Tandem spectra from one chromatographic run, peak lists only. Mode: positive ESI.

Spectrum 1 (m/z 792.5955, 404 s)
# vs above 50% of base peak
792.5931 774.5817
# s 15-50%
322.2475 114.0912 209.1637 775.5847 435.3304 661.4974 548.4154 228.1589 341.2419
# m 4-15%
679.5082 662.4993 436.3301 96.0807 323.2467 776.5855 454.3269 339.2732 452.3567 549.4133 226.1886 210.1615 565.4393 566.4302 453.3504 680.5072 567.4136 340.2639 227.1776
# w below 4%
342.2450 434.3452 113.1066

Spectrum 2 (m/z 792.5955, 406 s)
# vs above 50% of base peak
792.5910 774.5801
# s 15-50%
322.2465 209.1637 114.0907 775.5827 435.3297 661.4962 548.4119 228.1582 341.2405
# m 4-15%
679.5062 96.0804 323.2448 436.3284 662.4962 776.5829 454.3280 339.2730 452.3541 226.1888 549.4122 210.1609 565.4382 453.3466 566.4280 227.1777 340.2622 567.4143 680.5060
# w below 4%
342.2427 434.3441 547.4241 113.1057

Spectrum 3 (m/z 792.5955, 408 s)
# vs above 50% of base peak
792.5900 774.5791
# s 15-50%
322.2470 114.0908 209.1638 775.5805 435.3291 228.1579 661.4958 548.4132 341.2415
# m 4-15%
96.0801 679.5055 662.4965 436.3276 323.2462 776.5823 339.2717 454.3260 452.3532 226.1891 549.4133 210.1612 565.4405 227.1767 453.3454 566.4306 340.2612 567.4097 680.5046
# w below 4%
342.2419 434.3428 547.4307 115.0927

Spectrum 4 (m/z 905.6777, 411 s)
# vs above 50% of base peak
905.6751
# s 15-50%
887.6630 888.6671
# m 4-15%
322.2458 209.1629 114.0911 435.3297 774.5788 889.6658 548.4118 341.2404 228.1577 661.4954 775.5820 792.5872
# w below 4%
436.3287 96.0802 454.3251 323.2469 549.4122 662.4965 452.3535 793.5881 565.4380 226.1894 339.2717

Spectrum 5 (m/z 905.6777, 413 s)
# vs above 50% of base peak
905.6733
# s 15-50%
887.6627 888.6650
# m 4-15%
322.2456 209.1633 435.3291 114.0900 774.5760 889.6641 548.4144 228.1576 661.4909 775.5781 341.2434
# w below 4%
792.5881 436.3278 454.3244 323.2464 96.0812 549.4124 662.4944 452.3555 793.5912 210.1610 339.2693 566.4299

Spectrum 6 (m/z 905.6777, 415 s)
# vs above 50% of base peak
905.6721
# s 15-50%
887.6606 888.6616
# m 4-15%
209.1629 322.2463 114.0905 774.5787 435.3275 548.4099 889.6664 661.4921 228.1572 341.2390 775.5809 792.5868
# w below 4%
549.4088 323.2417 436.3257 452.3503 454.3290 96.0804 339.2712 793.5886 565.4338 662.4921 226.1897 566.4273 210.1576

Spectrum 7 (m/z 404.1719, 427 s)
# vs above 50% of base peak
263.0907 235.0956 262.0832 119.0235
# s 15-50%
234.0857 236.0864 264.0941 84.0806 208.0839
# m 4-15%
107.0468 181.0745 128.0483 319.0786 207.0767 209.0742 261.0761 291.0852 246.0691 108.0539 237.0866 185.0473 233.0784 81.0448

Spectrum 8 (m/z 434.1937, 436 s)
# vs above 50% of base peak
84.0810 261.0759
# s 15-50%
262.0818 176.1420 188.1425 403.2366 289.0706
# m 4-15%
263.0891 234.0812 161.1199 235.0909 174.1267 108.0549 148.1110 404.2376 278.1007 189.1459 290.0780 107.0477 206.0703 233.0802 228.1003 81.0455 177.1449 264.0952

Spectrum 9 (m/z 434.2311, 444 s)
# vs above 50% of base peak
84.0810 261.0760
# s 15-50%
176.1425 188.1427 262.0818 403.2343
# m 4-15%
289.0710 161.1188 263.0893 234.0826 174.1267 148.1107 404.2390 235.0904 189.1463 108.0552 228.1007 177.1445 278.0999 107.0482 290.0792 186.1266 233.0790 175.1334 134.0957 206.0701

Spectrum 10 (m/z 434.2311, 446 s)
# vs above 50% of base peak
84.0810 261.0765
# s 15-50%
176.1423 188.1427 262.0822 403.2357
# m 4-15%
289.0708 161.1193 263.0898 174.1268 234.0832 148.1110 404.2375 189.1460 235.0930 108.0557 228.1012 177.1449 278.1009 290.0796 107.0480 186.1267 85.0846 233.0794 134.0963 401.2177 175.1326 173.1190

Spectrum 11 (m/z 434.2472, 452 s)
# vs above 50% of base peak
84.0812 261.0767
# s 15-50%
176.1424 188.1426 403.2353 262.0819
# m 4-15%
161.1189 174.1256 289.0699 263.0888 148.1114 404.2377 189.1473 234.0829 228.1008 235.0911 177.1456 108.0552 186.1268 175.1327 85.0858 107.0489 173.1188

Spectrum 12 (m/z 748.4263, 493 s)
# vs above 50% of base peak
126.0909 154.0853 399.2047 699.3715
# s 15-50%
417.2140 84.0803 700.3724 400.2073 546.2943 748.4210 401.2174
# m 4-15%
435.2228 418.2156 588.2962 466.2679 155.0884 127.0941 701.3715 547.2957 448.2586 570.2913 415.1977 589.3034 717.3831 402.2291 528.2778 436.2323

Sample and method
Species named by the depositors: Fungi
Acquired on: 6520B Q-TOF LC/MS
Study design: Fungal extracts were analysed by LC-MS/MS for molecular networking in GNPS, aiming at nonribosomal peptide discovery.
Project: Fungi 20211126 Molecular networking parameters
MassIVE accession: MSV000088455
